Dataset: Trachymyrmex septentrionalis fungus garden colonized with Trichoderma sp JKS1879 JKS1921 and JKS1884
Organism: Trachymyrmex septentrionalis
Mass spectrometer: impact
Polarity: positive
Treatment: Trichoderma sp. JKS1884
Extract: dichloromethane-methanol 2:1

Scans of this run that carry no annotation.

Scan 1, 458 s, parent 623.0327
mz <- c(623.0309, 540.0050, 477.9883, 558.0151, 393.9695, 475.9911, 455.9850, 413.9754, 415.9710, 541.0079, 331.9528, 289.9429, 351.9597, 457.9836, 353.9554, 478.9886, 329.9588, 395.9660, 559.0179, 269.9350)
intensity <- c(1000, 950, 400, 382, 208, 198, 181, 166, 142, 125, 113, 72, 70, 58, 53, 48, 46, 45, 42, 39)

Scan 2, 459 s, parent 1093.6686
mz <- c(1093.6693, 933.5555, 934.5557, 947.5790, 1006.5700, 931.5862, 627.3535, 1005.5819, 603.3488, 573.3422, 1060.6742, 589.3391, 333.2035, 753.4540, 899.5566, 555.3362, 1059.6744, 935.5748, 739.4449, 657.3632, 601.3309, 948.5779)
intensity <- c(1000, 267, 118, 108, 108, 104, 94, 89, 78, 73, 71, 70, 67, 67, 65, 62, 58, 57, 56, 56, 56, 56)

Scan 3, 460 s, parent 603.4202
mz <- c(475.3029, 291.1916, 547.2369, 603.4137, 515.3324, 476.3080, 585.4141, 601.3735, 363.2151, 475.2094, 516.3369, 586.4133, 221.1142, 222.1214, 433.2846, 579.2524, 277.2135, 235.1288, 389.2484, 463.3024, 505.3427, 249.1544)
intensity <- c(1000, 419, 365, 346, 313, 254, 166, 165, 165, 145, 136, 111, 100, 98, 94, 81, 79, 72, 72, 68, 64, 57)

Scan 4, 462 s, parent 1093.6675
mz <- c(1093.6705, 934.5550, 933.5653, 593.2639, 1091.6664, 755.4306, 773.4357, 947.5866, 685.3876, 787.4627, 496.3593, 405.2233, 184.0785, 631.3837, 555.3366, 443.2343, 783.4598, 914.5601, 641.3628, 755.4680, 462.2596, 1059.6471)
intensity <- c(1000, 233, 218, 153, 139, 123, 122, 122, 116, 116, 114, 104, 99, 98, 95, 91, 91, 91, 91, 91, 89, 88)

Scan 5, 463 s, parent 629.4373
mz <- c(335.2178, 629.4361, 317.2076, 336.2228, 318.2126, 319.2256, 333.2050, 501.3151, 627.4230, 337.2289, 207.1001, 195.1004, 353.2295, 315.1945, 247.1302, 543.3604, 351.2101, 277.2202, 502.3271, 179.1049, 460.2678, 520.2892)
intensity <- c(1000, 713, 408, 210, 129, 117, 103, 88, 83, 81, 78, 66, 54, 46, 46, 40, 40, 34, 34, 34, 32, 31)

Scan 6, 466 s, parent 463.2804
mz <- c(463.2798, 355.2228, 356.2265, 131.0507, 461.3257, 373.2327, 357.2253, 374.2336, 107.0906, 150.1398, 149.1406, 335.2144, 351.1801)
intensity <- c(1000, 434, 98, 20, 16, 15, 15, 8, 8, 7, 6, 6, 5)

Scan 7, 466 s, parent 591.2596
mz <- c(591.2597, 531.2384, 533.2504, 532.2435, 263.1285, 461.2330, 235.1350, 534.2516, 277.2130, 473.2311, 487.2482, 503.2414, 519.2357, 149.1361, 565.2781, 163.1518, 475.2390, 460.2311, 518.2269, 563.2673, 459.2189, 589.4424)
intensity <- c(1000, 490, 222, 194, 43, 39, 36, 35, 34, 30, 28, 25, 23, 23, 22, 22, 20, 20, 20, 19, 19, 19)

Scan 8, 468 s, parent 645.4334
mz <- c(207.1000, 367.2076, 333.2020, 221.1157, 317.2080, 279.1209, 205.1203, 208.1057, 645.4374, 335.2196, 334.2079, 368.2085, 195.0999, 331.1870, 517.3148, 515.2927, 519.3312, 277.1060, 301.2127, 533.3443, 543.3295, 349.2008)
intensity <- c(1000, 445, 413, 322, 164, 115, 111, 99, 99, 95, 89, 87, 79, 76, 74, 72, 70, 66, 60, 59, 58, 58)

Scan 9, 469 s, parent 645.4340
mz <- c(207.1014, 367.2080, 333.2027, 221.1174, 277.1055, 317.2131, 645.4374, 279.1199, 517.3112, 184.0742, 335.2176, 208.1039, 247.1288, 318.2067, 349.1951, 515.2934, 301.2150, 334.2064, 195.1024, 233.1166, 643.4316, 519.3248)
intensity <- c(1000, 349, 346, 294, 197, 152, 132, 108, 87, 84, 81, 78, 78, 73, 72, 71, 60, 59, 57, 55, 52, 50)

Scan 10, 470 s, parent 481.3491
mz <- c(351.2141, 352.2186, 239.1228, 463.3407, 353.2185, 277.1422, 256.3033, 253.1434, 281.1753, 109.1079, 228.2697, 284.3313, 169.0560, 349.2023)
intensity <- c(1000, 215, 58, 27, 27, 24, 21, 19, 17, 15, 13, 12, 11, 11)

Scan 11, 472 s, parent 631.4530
mz <- c(335.2182, 207.1007, 317.2083, 319.2252, 503.3342, 543.3663, 631.4513, 629.4344, 247.1289, 504.3364, 447.2949, 613.4437, 318.2135, 389.2475, 391.2440, 208.1043, 333.2070, 351.2144, 505.3369, 235.1333, 206.1273, 336.2339)
intensity <- c(1000, 992, 967, 965, 908, 695, 641, 586, 388, 386, 362, 335, 304, 279, 220, 219, 210, 181, 172, 163, 158, 158)

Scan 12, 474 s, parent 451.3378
mz <- c(451.3390, 95.0913, 449.3075, 176.0345, 151.0420, 173.1351, 125.0588, 143.0874, 246.8505, 277.2123, 299.3146, 449.3549, 149.1382, 233.1609, 235.1724, 407.4264, 261.2202, 385.3366, 195.0597, 418.3062, 431.3467)
intensity <- c(1000, 20, 16, 14, 13, 13, 13, 13, 12, 12, 12, 12, 11, 10, 10, 10, 10, 10, 9, 9, 9)

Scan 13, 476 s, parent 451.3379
mz <- c(451.3366, 449.2949, 185.0542, 107.0910, 109.1060, 149.1306, 149.1017, 133.1124, 406.2287, 123.1260, 436.4309, 149.0227, 185.1322, 251.1319, 97.0720, 193.0467, 209.1586, 324.1663, 145.1130, 128.0647, 188.1470, 136.0846)
intensity <- c(1000, 113, 76, 57, 55, 52, 48, 43, 42, 40, 40, 39, 39, 38, 37, 36, 36, 35, 35, 34, 34, 33)

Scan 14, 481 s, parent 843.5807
mz <- c(843.5831, 683.4729, 809.5773, 681.4960, 697.4947, 684.4800, 810.5850, 755.5027, 682.4997, 698.4891, 184.0734, 199.1354, 571.3721, 793.5782, 389.1783, 685.4761, 841.5589, 277.2126, 499.3624, 613.4343, 756.5021, 794.5826)
intensity <- c(1000, 852, 831, 480, 387, 346, 337, 253, 201, 190, 163, 118, 114, 105, 94, 93, 88, 81, 79, 77, 69, 65)

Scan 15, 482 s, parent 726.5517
mz <- c(184.0750, 274.2528, 275.2379, 257.2270, 245.2259, 292.2643, 145.1048, 528.4764, 159.1185, 546.4896, 272.2576, 276.2376, 587.5358, 95.0921, 193.1963, 191.1825, 585.5250, 125.0035, 185.0767, 231.2148, 109.1062, 131.0880)
intensity <- c(1000, 288, 162, 142, 111, 92, 83, 67, 56, 56, 53, 49, 46, 42, 41, 32, 32, 32, 31, 28, 28, 27)

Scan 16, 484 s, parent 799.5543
mz <- c(639.4495, 184.0753, 799.5609, 765.5549, 637.4668, 653.4655, 640.4551, 766.5549, 638.4675, 711.4673, 185.0778, 146.9859, 654.4666, 527.3600, 345.1524, 641.4771, 621.4761, 597.4441, 797.5548, 278.2209, 749.5553, 275.2009)
intensity <- c(1000, 941, 621, 602, 496, 431, 382, 278, 201, 145, 121, 111, 107, 103, 97, 81, 81, 78, 73, 73, 69, 62)

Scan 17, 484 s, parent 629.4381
mz <- c(317.2075, 541.3499, 247.1322, 335.2236, 503.3334, 542.3511, 389.2271, 207.0986, 333.2040, 261.1483, 263.1267, 319.2199, 318.2115, 501.3199, 321.2375, 163.1118, 305.1337, 500.3498, 277.2155, 502.3242, 207.1402, 165.1332)
intensity <- c(1000, 746, 600, 528, 332, 303, 294, 260, 257, 218, 215, 204, 200, 189, 142, 124, 121, 118, 112, 108, 104, 103)

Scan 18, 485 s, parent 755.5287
mz <- c(184.0751, 595.4165, 721.5245, 755.5325, 609.4316, 593.4367, 596.4224, 185.0781, 722.5261, 594.4410, 667.4371, 610.4371, 301.1262, 705.5305, 597.4265, 668.4406, 723.5217, 483.3300)
intensity <- c(1000, 200, 121, 109, 106, 80, 55, 51, 49, 42, 39, 38, 23, 21, 18, 17, 16, 15)

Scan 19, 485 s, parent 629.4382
mz <- c(317.2077, 541.3481, 247.1301, 335.2178, 233.1150, 542.3519, 207.1006, 501.3148, 318.2125, 389.2280, 611.4259, 291.1198, 333.2020, 543.3541, 303.1929, 261.1467, 500.3476, 503.3300, 319.2220, 502.3217, 403.2427, 375.2116)
intensity <- c(1000, 926, 458, 413, 361, 298, 252, 227, 202, 146, 126, 119, 106, 96, 87, 86, 85, 81, 79, 78, 74, 70)

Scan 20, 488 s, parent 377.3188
mz <- c(157.1036, 377.3186, 159.1193, 158.1062, 149.1347, 171.1175, 253.1939, 142.0814, 251.1781, 197.1339, 195.1191, 209.1330, 252.1851, 237.1647, 183.1187, 107.0915, 211.1486, 160.1223, 223.1472, 185.1335, 169.1039, 250.1701)
intensity <- c(1000, 529, 434, 116, 104, 99, 86, 84, 83, 79, 78, 74, 67, 63, 61, 61, 55, 51, 50, 45, 42, 41)

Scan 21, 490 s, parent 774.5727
mz <- c(184.0753, 277.2156, 138.0954, 290.2478, 286.2713, 273.2210, 159.1133, 97.0721, 258.2270, 274.2274, 185.0791, 292.2544, 308.2611, 186.0784, 111.0857, 350.3065, 193.1207, 257.2265, 268.2621, 233.2393, 109.1079, 275.2375)
intensity <- c(1000, 289, 268, 235, 189, 173, 121, 118, 117, 112, 112, 109, 104, 100, 99, 99, 96, 93, 93, 92, 91, 87)

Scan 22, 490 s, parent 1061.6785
mz <- c(1061.6788, 973.5887, 974.5891, 813.4802, 589.3345, 901.5637, 755.4667, 629.3644, 741.4589, 814.4852, 603.3491, 333.2041, 975.5933, 643.3762, 715.4390, 587.3557, 902.5701, 739.4750, 867.5607, 571.3585, 756.4720, 731.4681)
intensity <- c(1000, 533, 317, 191, 180, 174, 169, 162, 161, 154, 135, 118, 114, 111, 110, 103, 101, 100, 98, 98, 94, 94)

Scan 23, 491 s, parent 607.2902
mz <- c(607.2911, 547.2690, 519.3670, 548.2687, 351.2498, 177.0568, 605.4285, 169.0483, 352.3927, 520.3666, 460.2285, 589.4438, 352.2474, 461.2323, 145.0309, 451.3344, 277.2213, 521.3754, 505.2257, 393.2969, 489.3575, 447.2145)
intensity <- c(1000, 392, 177, 159, 142, 122, 84, 55, 52, 47, 41, 39, 39, 36, 35, 35, 33, 32, 31, 30, 28, 27)

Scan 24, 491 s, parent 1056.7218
mz <- c(973.5941, 277.2146, 275.2021, 147.1180, 135.1218, 109.1053, 161.1343, 173.1332, 193.1259, 395.2427, 629.3627, 163.1112, 137.1023, 933.5752, 501.3559, 587.3575, 643.3663, 261.2238, 133.1037, 155.1100, 209.1172, 755.4790)
intensity <- c(1000, 999, 710, 688, 673, 662, 649, 588, 561, 522, 520, 498, 496, 480, 470, 458, 458, 448, 442, 442, 432, 431)

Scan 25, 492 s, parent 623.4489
mz <- c(463.3384, 540.0054, 477.3538, 464.3418, 589.4437, 461.3595, 623.4486, 477.9890, 558.0164, 351.2509, 393.9706, 475.9933, 455.9881, 590.4475, 478.3578, 415.9717, 413.9760, 541.0088, 462.3634, 331.9521, 169.0493, 393.2966)
intensity <- c(1000, 635, 408, 304, 297, 295, 250, 247, 220, 219, 165, 161, 127, 112, 107, 99, 88, 88, 81, 81, 78, 71)

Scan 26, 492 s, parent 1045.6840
mz <- c(1045.6843, 957.5933, 958.5966, 885.5706, 886.5746, 899.5850, 959.6011, 739.4663, 333.2037, 797.4808, 1043.6732, 755.4686, 571.3552, 917.5630, 887.5824, 699.4256, 771.4738, 901.5685, 701.4585, 613.3757, 741.4477, 713.4572)
intensity <- c(1000, 427, 219, 197, 115, 101, 101, 99, 93, 91, 90, 88, 82, 79, 76, 75, 73, 73, 72, 71, 70, 68)

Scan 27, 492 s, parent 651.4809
mz <- c(507.3640, 651.4770, 395.2759, 508.3677, 505.3821, 521.3813, 522.3847, 491.3705, 213.0729, 633.4658, 509.3710, 437.3265, 649.4515, 396.2781, 563.3853, 225.1120, 492.3680, 523.3798, 409.2941, 493.3869, 477.3555, 323.2517)
intensity <- c(1000, 401, 355, 347, 219, 183, 165, 164, 164, 112, 104, 103, 102, 97, 96, 86, 85, 67, 64, 56, 51, 49)

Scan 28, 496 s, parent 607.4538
mz <- c(463.3375, 351.2504, 464.3416, 607.4557, 461.3611, 477.3563, 478.3598, 352.2540, 547.2701, 447.3435, 589.4456, 393.2952, 317.2101, 605.4224, 277.2133, 519.3667, 279.2267, 169.0491, 465.3445, 365.2659, 548.2791, 451.3378)
intensity <- c(1000, 461, 333, 287, 163, 127, 127, 124, 98, 88, 86, 84, 77, 68, 60, 60, 59, 54, 52, 49, 45, 44)

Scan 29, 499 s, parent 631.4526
mz <- c(317.2078, 501.3184, 233.1152, 207.1008, 502.3221, 631.4540, 375.2132, 319.1534, 318.2132, 291.1217, 319.2244, 337.2332, 389.2282, 403.2458, 333.2031, 195.1008, 189.1261, 613.4461, 208.1053, 529.3508, 335.2175, 305.1328)
intensity <- c(1000, 876, 773, 565, 346, 317, 286, 282, 238, 230, 210, 156, 155, 147, 142, 120, 120, 118, 102, 100, 93, 89)

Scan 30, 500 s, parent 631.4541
mz <- c(501.3175, 317.2076, 207.0996, 502.3248, 305.1340, 261.1455, 389.2283, 631.4550, 233.1165, 318.2119, 503.3246, 319.2260, 291.1195, 333.2023, 613.4445, 337.2341, 431.2757, 208.1059, 219.0990, 319.1502, 489.3153, 417.2544)
intensity <- c(1000, 471, 432, 271, 223, 151, 150, 141, 117, 108, 79, 68, 59, 57, 51, 49, 46, 44, 43, 42, 42, 41)

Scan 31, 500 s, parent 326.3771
mz <- c(326.3766, 284.2953, 285.2985, 130.1273, 324.3251, 102.0999, 284.2477, 202.1459, 100.1187, 247.2451, 205.1965, 109.1064, 309.3207, 116.1125, 324.3673, 122.1128, 153.1311, 266.2908, 251.9103, 100.0812, 114.0980, 242.2332)
intensity <- c(1000, 769, 122, 30, 29, 24, 21, 18, 17, 15, 14, 13, 13, 13, 13, 13, 13, 13, 12, 12, 12, 12)

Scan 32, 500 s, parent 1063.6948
mz <- c(1063.6954, 903.5823, 904.5828, 589.3392, 933.5523, 587.3514, 573.3408, 917.5984, 773.4576, 743.4758, 1061.6859, 405.2247, 603.3545, 715.4503, 975.6081, 918.6047, 901.5988, 559.3232, 683.4483, 643.3757, 869.5771, 934.5607)
intensity <- c(1000, 185, 122, 109, 78, 76, 73, 67, 63, 59, 59, 58, 58, 57, 55, 55, 54, 54, 51, 51, 49, 47)

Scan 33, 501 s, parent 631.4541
mz <- c(501.3176, 317.2085, 502.3219, 207.0999, 631.4528, 318.2122, 305.1346, 503.3221, 319.2250, 261.1458, 389.2283, 613.4454, 233.1161, 337.2326, 208.1047, 333.2021, 319.1504, 401.2278, 247.1324, 221.1136, 629.4426, 320.2273)
intensity <- c(1000, 436, 295, 291, 106, 90, 87, 80, 79, 63, 53, 47, 46, 46, 46, 29, 28, 28, 27, 26, 25, 25)

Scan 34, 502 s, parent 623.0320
mz <- c(623.0328, 540.0055, 477.9888, 558.0160, 475.9926, 393.9700, 455.9879, 415.9734, 413.9751, 541.0087, 331.9542, 351.9586, 457.9843, 289.9444, 478.9853, 620.7040, 287.9471, 373.9609, 395.9628, 559.0181, 245.9394)
intensity <- c(1000, 979, 411, 323, 245, 208, 158, 140, 134, 126, 99, 79, 77, 61, 46, 45, 45, 43, 43, 38, 36)

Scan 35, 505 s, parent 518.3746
mz <- c(361.1911, 417.2534, 305.1293, 362.1946, 473.3170, 418.2575, 249.0674, 306.1339, 474.3194, 363.1986, 419.2628)
intensity <- c(1000, 362, 285, 214, 114, 96, 51, 50, 27, 20, 11)

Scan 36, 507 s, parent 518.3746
mz <- c(361.1910, 417.2530, 305.1292, 362.1963, 473.3182, 418.2556, 249.0677, 306.1321, 474.3164, 363.1941, 481.3275, 419.2535, 516.4255, 307.1406, 171.1211, 515.4412, 247.1271, 518.3689)
intensity <- c(1000, 361, 301, 195, 112, 104, 78, 66, 27, 20, 19, 19, 14, 12, 12, 11, 11, 11)

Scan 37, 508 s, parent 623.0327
mz <- c(623.0316, 540.0056, 477.9884, 558.0152, 475.9945, 393.9710, 455.9847, 415.9712, 413.9760, 331.9527, 541.0092, 351.9582, 289.9442, 478.9849, 457.9843, 333.9497, 620.7057, 291.9377, 353.9540, 329.9567, 287.9465, 559.0203)
intensity <- c(1000, 845, 362, 321, 201, 186, 170, 125, 118, 114, 108, 72, 60, 57, 56, 46, 42, 42, 40, 39, 36, 36)

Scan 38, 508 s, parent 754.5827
mz <- c(184.0755, 274.2522, 275.2364, 257.2262, 292.2644, 245.2261, 574.5182, 300.2886, 556.5059, 145.1035, 276.2402, 262.2531, 193.1925, 553.3976, 109.1066, 258.2297, 159.1172, 133.1039, 301.1225, 191.1837, 135.1211, 558.5170)
intensity <- c(1000, 821, 736, 414, 321, 282, 255, 241, 231, 216, 164, 159, 152, 141, 139, 129, 128, 122, 111, 109, 108, 107)

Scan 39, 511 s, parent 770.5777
mz <- c(184.0746, 290.2487, 138.0948, 300.2913, 420.3459, 273.2221, 308.2575, 433.2459, 377.1840, 438.3535, 156.1052, 291.2455, 126.0941, 282.2809, 572.5007, 245.2266, 185.0765, 590.5140, 364.3204, 421.3455, 107.0905, 255.2118)
intensity <- c(1000, 335, 302, 224, 164, 144, 104, 99, 97, 96, 93, 83, 82, 79, 79, 68, 64, 62, 53, 53, 52, 48)

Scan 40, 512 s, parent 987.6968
mz <- c(987.6996, 899.6091, 900.6117, 305.2476, 499.3619, 969.6835, 747.4870, 306.2528, 321.2407, 970.6931, 271.1516, 901.6144, 455.3383, 543.3912, 239.1640, 675.4662, 133.0921, 199.1345, 858.6069, 243.1213, 587.4130, 229.1089)
intensity <- c(1000, 692, 326, 103, 90, 89, 86, 86, 82, 82, 79, 78, 74, 69, 67, 65, 55, 52, 51, 51, 50, 49)

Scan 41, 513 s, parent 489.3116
mz <- c(377.1860, 321.1256, 265.0627, 322.1291, 378.1877, 379.2053, 433.2446, 266.0706, 133.1071, 171.1429, 487.3690, 153.0929, 361.1912, 185.0854, 190.1006, 245.1647, 95.0951, 139.0757, 121.0632, 487.4296, 195.0697, 417.2534)
intensity <- c(1000, 706, 426, 205, 199, 103, 98, 90, 53, 53, 44, 41, 40, 38, 33, 31, 30, 30, 29, 29, 29, 27)

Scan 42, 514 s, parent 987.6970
mz <- c(987.7002, 899.6042, 900.6136, 305.2487, 271.1504, 243.1198, 747.4800, 199.1334, 499.3576, 859.5815, 306.2503, 543.3863, 587.4145, 273.1293, 675.4620, 417.2134, 970.7036, 229.1065, 775.5208, 455.3304, 287.1483, 257.1410)
intensity <- c(1000, 371, 184, 153, 121, 120, 116, 115, 109, 101, 96, 95, 95, 93, 90, 89, 82, 81, 79, 79, 75, 74)

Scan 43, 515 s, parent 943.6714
mz <- c(943.6737, 855.5816, 856.5892, 925.6639, 703.4624, 926.6678, 305.2473, 499.3632, 857.5873, 631.4414, 521.2589, 271.1516, 411.3070, 455.3354, 306.2518, 543.3868, 814.5743, 773.5402, 731.4945, 717.4792, 373.1836, 199.0950)
intensity <- c(1000, 526, 250, 105, 101, 98, 91, 87, 78, 74, 73, 72, 69, 69, 67, 63, 62, 60, 57, 54, 53, 53)

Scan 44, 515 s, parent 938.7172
mz <- c(305.2464, 199.1340, 321.2414, 239.1639, 938.7156, 306.2512, 133.0885, 177.1148, 855.5851, 240.1661, 200.1390, 322.2469, 331.2576, 277.2185, 307.2592, 303.2303, 161.1353, 287.2366, 340.3901, 719.4899, 243.2138, 135.1202)
intensity <- c(1000, 730, 482, 333, 212, 170, 161, 156, 138, 131, 127, 107, 85, 83, 81, 73, 69, 69, 65, 65, 64, 64)

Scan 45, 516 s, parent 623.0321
mz <- c(623.0320, 540.0056, 477.9887, 558.0154, 475.9953, 393.9696, 455.9875, 415.9733, 413.9763, 541.0078, 331.9522, 351.9592, 457.9833, 351.2495, 507.3625, 289.9425, 478.9951, 421.3293, 333.9488, 287.9464, 395.9656, 620.7116)
intensity <- c(1000, 998, 367, 327, 189, 185, 156, 151, 135, 106, 94, 84, 67, 66, 66, 61, 50, 47, 47, 45, 45, 42)

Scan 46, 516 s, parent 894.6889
mz <- c(305.2469, 199.1338, 239.1646, 321.2415, 894.6879, 811.5540, 306.2484, 133.0886, 177.1139, 322.2430, 161.1345, 251.1652, 200.1387, 287.2361, 303.2301, 307.2576, 183.1400, 240.1671, 881.6361, 331.2650, 659.4361, 209.1568)
intensity <- c(1000, 521, 417, 399, 221, 221, 208, 140, 108, 92, 71, 60, 60, 58, 58, 57, 50, 48, 45, 44, 42, 41)

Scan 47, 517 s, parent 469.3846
mz <- c(469.3840, 467.3736, 466.5302, 467.5345, 467.5092, 239.1622, 214.2538, 107.0874, 268.2626, 183.1438, 382.4056, 284.3359, 368.3549, 161.1357, 240.1743, 189.1676, 341.3979, 110.1059, 212.2404, 230.1828, 195.0645, 229.1913)
intensity <- c(1000, 118, 70, 30, 26, 23, 19, 15, 15, 14, 13, 12, 11, 11, 11, 10, 10, 10, 10, 9, 9, 9)

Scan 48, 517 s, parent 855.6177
mz <- c(767.5286, 855.6164, 768.5329, 837.6080, 615.4075, 726.5263, 433.2035, 769.5320, 838.6127, 411.3054, 367.2794, 305.2490, 629.4268, 543.3907, 671.4719, 739.5361, 616.4141, 306.2500, 285.1317, 321.2438, 239.1638, 727.5276)
intensity <- c(1000, 929, 448, 162, 142, 112, 106, 104, 102, 70, 67, 65, 64, 64, 60, 57, 56, 51, 50, 48, 46, 46)

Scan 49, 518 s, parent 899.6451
mz <- c(899.6443, 771.5220, 811.5570, 772.5259, 812.5576, 659.4311, 477.2325, 881.6340, 499.3594, 411.3088, 243.1186, 285.1305, 306.2491, 273.1295, 199.1344, 305.2475, 271.1523, 257.1357, 587.4120, 660.4328, 373.1794, 455.3326)
intensity <- c(1000, 477, 466, 229, 149, 143, 129, 120, 102, 101, 98, 96, 95, 94, 94, 89, 88, 85, 85, 72, 72, 71)

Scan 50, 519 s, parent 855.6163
mz <- c(855.6176, 767.5294, 768.5324, 615.4081, 837.6075, 433.2029, 543.3841, 367.2794, 838.6115, 411.3093, 726.5245, 455.3362, 643.4417, 769.5401, 285.1328, 629.4254, 271.1518, 373.1823, 329.1570, 671.4665, 616.4141, 499.3604)
intensity <- c(1000, 866, 366, 224, 192, 175, 134, 126, 120, 108, 103, 99, 97, 93, 89, 85, 81, 76, 75, 73, 72, 65)

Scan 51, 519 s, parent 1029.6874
mz <- c(941.5994, 1029.6870, 942.6011, 629.3689, 781.4897, 853.5061, 335.2211, 923.5915, 669.4011, 643.3798, 795.4998, 943.6085, 782.4928, 757.4877, 701.4567, 739.4756, 779.5003, 685.4634, 854.5157, 869.5726, 613.3729, 755.4803)
intensity <- c(1000, 900, 675, 367, 341, 299, 277, 219, 203, 201, 191, 190, 187, 183, 182, 182, 179, 169, 166, 166, 165, 162)

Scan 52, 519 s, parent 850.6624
mz <- c(305.2475, 199.1340, 239.1641, 321.2415, 306.2509, 767.5331, 850.6559, 133.0903, 177.1142, 240.1711, 243.2120, 277.2159, 135.1205, 109.1060, 131.0753, 183.1389, 322.2459, 149.1347, 200.1389, 307.2595, 163.1522, 184.0767)
intensity <- c(1000, 610, 278, 270, 166, 137, 108, 105, 68, 68, 64, 54, 51, 51, 51, 50, 49, 45, 44, 38, 36, 35)

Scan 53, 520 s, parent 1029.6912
mz <- c(1029.6884, 941.6002, 942.6039, 629.3669, 335.2174, 741.4548, 781.4891, 901.5677, 755.4755, 717.4531, 813.4794, 739.4763, 557.3408, 943.6086, 699.4675, 643.3785, 851.5733, 814.4862, 653.3687, 782.4878, 641.3741, 333.2015)
intensity <- c(1000, 815, 479, 369, 306, 278, 256, 251, 230, 201, 198, 194, 192, 182, 172, 166, 160, 154, 152, 151, 149, 149)

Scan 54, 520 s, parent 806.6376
mz <- c(305.2472, 239.1649, 199.1341, 321.2414, 306.2509, 723.5025, 806.6373, 184.0746, 133.0907, 307.2604, 240.1695, 261.2206, 243.2111, 251.1677, 177.1135, 149.1353, 200.1389, 322.2442, 135.1200, 389.1768, 793.5786, 163.1516)
intensity <- c(1000, 432, 415, 251, 222, 168, 117, 86, 85, 63, 59, 59, 57, 52, 52, 50, 50, 48, 45, 44, 43, 41)

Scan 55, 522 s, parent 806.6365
mz <- c(305.2470, 199.1341, 415.1757, 306.2492, 321.2421, 239.1669, 184.0753, 471.2359, 527.2975, 683.4687, 133.0904, 416.1767, 307.2583, 261.2233, 163.1152, 806.6417, 723.4971, 211.1336, 322.2434, 200.1374, 528.3054, 472.2380)
intensity <- c(1000, 640, 278, 253, 241, 202, 177, 152, 151, 98, 96, 86, 86, 76, 76, 76, 75, 71, 68, 66, 52, 48)

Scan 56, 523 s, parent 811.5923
mz <- c(683.4702, 684.4734, 811.5925, 184.0757, 685.4784, 723.4977, 571.3810, 389.1775, 793.5807, 724.5150, 411.3059, 305.2458, 285.1295, 306.2491, 499.3620, 383.2747, 572.3868, 794.5834, 199.1325, 367.2808, 227.1263, 241.1050)
intensity <- c(1000, 395, 385, 127, 90, 75, 53, 50, 45, 41, 37, 34, 32, 31, 30, 27, 25, 25, 24, 23, 21, 21)

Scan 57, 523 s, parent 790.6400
mz <- c(305.2469, 184.0759, 603.5346, 199.1351, 321.2408, 306.2476, 239.1657, 604.5398, 790.6318, 279.2320, 261.2175, 243.2133, 307.2595, 277.2148, 209.1547, 602.5244, 322.2424, 605.5378, 133.0888, 177.1106, 185.0778, 259.2047)
intensity <- c(1000, 650, 245, 241, 217, 197, 155, 149, 134, 122, 114, 97, 78, 59, 53, 51, 47, 47, 45, 45, 45, 43)

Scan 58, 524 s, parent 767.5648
mz <- c(639.4431, 767.5644, 640.4453, 184.0748, 679.4753, 345.1512, 527.3519, 749.5548, 680.4777, 641.4508, 750.5600, 213.0746, 541.3684, 197.0791, 329.1563, 455.3344, 528.3612, 241.1037, 569.3984, 323.2541, 367.2805, 429.2457)
intensity <- c(1000, 393, 354, 236, 171, 160, 87, 85, 72, 70, 49, 43, 41, 41, 37, 36, 34, 34, 32, 31, 31, 30)

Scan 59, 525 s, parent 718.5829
mz <- c(305.2469, 239.1635, 199.1346, 321.2422, 306.2497, 635.4463, 261.2216, 243.2103, 301.1255, 307.2623, 149.1358, 240.1659, 184.0762, 251.1674, 200.1385, 322.2450, 163.1515, 715.5309, 183.1388, 483.3298, 147.1206, 135.1191)
intensity <- c(1000, 391, 354, 220, 216, 184, 99, 92, 79, 68, 65, 64, 54, 52, 48, 45, 45, 42, 40, 38, 35, 34)

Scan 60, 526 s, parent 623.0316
mz <- c(623.0314, 540.0051, 477.9872, 558.0154, 475.9944, 393.9701, 455.9861, 415.9705, 413.9746, 331.9521, 541.0084, 451.3377, 351.9590, 620.7007, 478.9904, 289.9433, 353.9551, 457.9831, 290.9265, 125.9947, 395.9662, 373.9646)
intensity <- c(1000, 915, 382, 299, 232, 201, 178, 158, 127, 117, 107, 90, 72, 64, 63, 54, 50, 47, 44, 42, 40, 39)
